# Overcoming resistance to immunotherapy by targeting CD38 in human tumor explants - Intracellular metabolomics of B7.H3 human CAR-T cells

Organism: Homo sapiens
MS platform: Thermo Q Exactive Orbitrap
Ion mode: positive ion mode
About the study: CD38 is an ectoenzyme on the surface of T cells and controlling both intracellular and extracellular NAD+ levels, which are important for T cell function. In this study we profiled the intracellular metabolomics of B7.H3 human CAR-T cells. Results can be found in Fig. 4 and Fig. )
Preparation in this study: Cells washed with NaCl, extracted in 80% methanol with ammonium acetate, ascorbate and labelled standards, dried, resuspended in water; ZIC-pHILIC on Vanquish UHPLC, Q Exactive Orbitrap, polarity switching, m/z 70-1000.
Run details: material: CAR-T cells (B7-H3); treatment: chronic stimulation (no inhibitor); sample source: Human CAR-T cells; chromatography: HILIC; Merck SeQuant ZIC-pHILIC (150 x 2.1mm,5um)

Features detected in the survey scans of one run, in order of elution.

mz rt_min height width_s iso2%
70.754 17.46 5.8e5 39 -
127.970 17.46 5.3e5 24 -
865.787 17.46 4.9e5 15 -
773.758 17.46 4.8e5 10 -
686.331 17.46 4.6e5 11 -
73.195 17.46 4.3e5 37 -
590.856 17.46 4.2e5 5 -
80.085 17.46 3.8e5 40 -
89.416 17.46 3.7e5 26 -
302.905 17.46 3.5e5 21 -
89.417 17.46 3.4e5 34 -
77.640 17.46 3.1e5 30 -
128.992 17.48 2.1e6 9 -
954.686 17.48 1.7e6 35 -
656.803 17.48 1.7e6 27 -
699.797 17.48 1.3e6 35 -
805.761 17.48 1.1e6 24 -
781.304 17.48 9.3e5 33 -
380.849 17.48 9.3e5 41 -
783.779 17.48 8.9e5 33 -
128.944 17.48 8.8e5 18 -
728.323 17.48 8.0e5 19 -
488.870 17.48 7.9e5 40 -
908.747 17.48 7.9e5 17 -
765.742 17.48 7.4e5 37 -
846.748 17.48 7.0e5 30 -
169.980 17.48 6.9e5 52 -
845.276 17.48 6.3e5 22 -
248.931 17.48 6.0e5 24 -
72.758 17.48 5.3e5 44 -
876.778 17.48 5.3e5 23 -
77.643 17.48 5.1e5 10 -
972.723 17.48 5.0e5 21 -
73.197 17.48 5.0e5 40 -
689.774 17.48 4.9e5 9 -
708.814 17.48 4.7e5 17 -
887.269 17.48 4.6e5 19 -
825.269 17.48 3.9e5 17 -
741.286 17.48 3.6e5 6 -
341.050 17.48 3.1e5 10 -
84.970 17.48 2.8e5 30 -
85.220 17.48 2.7e5 23 -
729.794 17.50 1.9e6 31 -
625.788 17.50 1.4e6 24 -
823.798 17.50 1.3e6 35 -
842.803 17.50 1.3e6 31 -
487.869 17.50 1.3e6 41 -
674.838 17.50 1.1e6 17 -
656.833 17.50 7.7e5 34 -
718.834 17.50 6.3e5 21 -
907.278 17.50 5.5e5 16 -
413.266 17.50 5.0e5 25 -
613.339 17.50 3.6e5 7 -
274.936 17.52 1.4e6 50 -
358.918 17.52 1.1e6 34 -
128.970 17.52 1.0e6 14 -
919.739 17.52 7.2e5 22 -
463.873 17.52 4.2e5 37 -
316.907 17.52 3.9e5 14 -
80.084 17.52 3.8e5 37 -
106.972 17.53 8.5e5 23 -
104.008 17.53 5.1e5 44 -
917.768 17.55 1.8e6 33 -
550.839 17.55 1.8e6 9 -
541.820 17.55 1.8e6 18 -
731.753 17.55 1.5e6 16 -
499.829 17.55 1.5e6 37 -
751.775 17.55 1.4e6 22 -
526.833 17.55 1.3e6 34 -
561.829 17.55 1.3e6 33 -
793.766 17.55 1.2e6 17 -
583.811 17.55 9.9e5 15 -
815.749 17.55 9.4e5 24 -
320.904 17.55 8.1e5 21 -
435.856 17.55 6.8e5 39 -
743.761 17.55 6.5e5 32 -
772.286 17.55 6.4e5 10 -
761.295 17.55 5.6e5 25 -
695.851 17.55 5.1e5 22 -
157.084 17.55 4.3e5 6 -
717.331 17.55 3.3e5 11 -
771.784 17.57 2.3e6 21 -
554.815 17.57 1.6e6 37 -
274.923 17.57 1.5e6 42 -
711.757 17.57 1.5e6 24 -
519.839 17.57 1.3e6 31 -
531.833 17.57 1.3e6 39 -
897.758 17.57 1.3e6 22 -
948.766 17.57 1.1e6 32 -
465.887 17.57 9.2e5 37 -
251.945 17.57 9.1e5 23 -
678.815 17.57 8.9e5 35 -
510.852 17.57 8.2e5 31 -
660.779 17.57 7.0e5 24 -
722.780 17.57 6.8e5 27 -
781.805 17.57 5.7e5 19 -
784.779 17.57 4.8e5 40 -
79.647 17.57 4.2e5 40 -
802.818 17.57 3.9e5 17 -
91.421 17.57 3.9e5 32 -
634.820 17.59 1.9e6 23 -
990.759 17.59 1.2e6 37 -
340.904 17.59 1.1e6 11 -
466.888 17.59 5.9e5 38 -
890.706 17.59 5.3e5 6 -
834.788 17.59 5.0e5 22 -
360.897 17.59 4.6e5 37 -
442.876 17.59 4.5e5 34 -
519.823 17.59 4.4e5 9 -
970.747 17.59 3.8e5 17 -
82.088 17.59 3.6e5 37 -
88.978 17.59 3.2e5 17 -
685.830 17.61 1.8e6 37 -
655.833 17.61 1.7e6 37 -
740.785 17.61 1.6e6 32 -
678.770 17.61 1.5e6 26 -
319.903 17.61 1.5e6 46 -
814.278 17.61 8.8e5 10 -
812.305 17.61 7.8e5 10 -
423.881 17.61 7.5e5 29 -
792.797 17.61 5.7e5 7 -
75.201 17.61 5.3e5 41 -
466.857 17.61 5.3e5 11 -
84.964 17.61 4.2e5 23 -
70.316 17.61 4.1e5 44 -
186.957 17.61 3.6e5 49 -
779.834 17.61 3.6e5 10 -
100.752 17.61 3.5e5 30 -
593.332 17.61 3.4e5 11 -
623.829 17.63 2.1e6 27 -
870.704 17.63 2.0e6 31 -
488.843 17.63 2.0e6 34 -
612.838 17.63 1.8e6 33 -
605.793 17.63 1.8e6 34 -
645.812 17.63 1.7e6 31 -
603.821 17.63 1.6e6 32 -
539.848 17.63 1.4e6 23 -
317.916 17.63 1.4e6 18 -
357.909 17.63 1.1e6 11 -
784.737 17.63 9.9e5 16 -
404.887 17.63 9.6e5 44 -
865.286 17.63 8.9e5 32 -
700.769 17.63 6.4e5 26 -
806.763 17.63 6.3e5 11 -
699.770 17.63 5.4e5 27 -
77.643 17.63 5.1e5 22 -
70.315 17.63 3.5e5 38 -
91.735 17.63 2.8e5 26 -
853.794 17.65 2.1e6 34 -
667.794 17.65 1.3e6 25 -
758.821 17.65 1.3e6 33 -
572.806 17.65 9.3e5 24 -
504.850 17.65 8.5e5 22 -
128.972 17.65 7.4e5 11 -
750.304 17.65 6.8e5 18 -
822.743 17.65 6.3e5 17 -
719.304 17.65 6.0e5 26 -
896.286 17.65 6.0e5 39 -
497.856 17.65 5.3e5 41 -
908.784 17.65 5.2e5 13 -
105.988 17.65 4.7e5 19 -
82.090 17.65 4.3e5 37 -
730.295 17.65 4.3e5 14 -
529.845 17.65 4.3e5 8 -
709.785 17.67 1.3e6 16 -
888.742 17.67 1.2e6 26 -
170.950 17.67 9.9e5 45 -
862.812 17.67 9.5e5 37 -
854.295 17.67 7.2e5 25 -
979.767 17.67 6.1e5 22 -
740.816 17.67 5.2e5 41 -
887.268 17.67 4.9e5 10 -
86.974 17.67 4.2e5 30 -
86.973 17.67 3.3e5 37 -
84.970 17.67 3.2e5 18 -
84.532 17.67 3.1e5 13 -
950.740 17.69 2.0e6 33 -
865.785 17.69 4.9e5 16 -
381.905 17.69 4.8e5 21 -
77.642 17.69 4.6e5 31 -
867.258 17.69 4.4e5 15 -
72.757 17.69 4.1e5 42 -
489.821 17.69 4.0e5 7 -
234.908 17.71 1.9e6 41 -
403.886 17.71 1.8e6 38 -
274.898 17.71 1.7e6 45 -
601.848 17.71 1.1e6 26 -
762.765 17.71 8.2e5 32 -
876.277 17.71 7.6e5 35 -
235.014 17.71 5.4e5 49 -
297.922 17.71 4.9e5 49 -
824.800 17.71 4.8e5 11 -
550.871 17.71 4.0e5 31 -
93.863 17.71 2.2e5 7 -
234.906 17.73 2.0e6 50 -
581.839 17.73 1.8e6 31 -
886.766 17.73 1.6e6 33 -
801.815 17.73 1.5e6 11 -
643.839 17.73 1.4e6 32 -
937.777 17.73 1.3e6 32 -
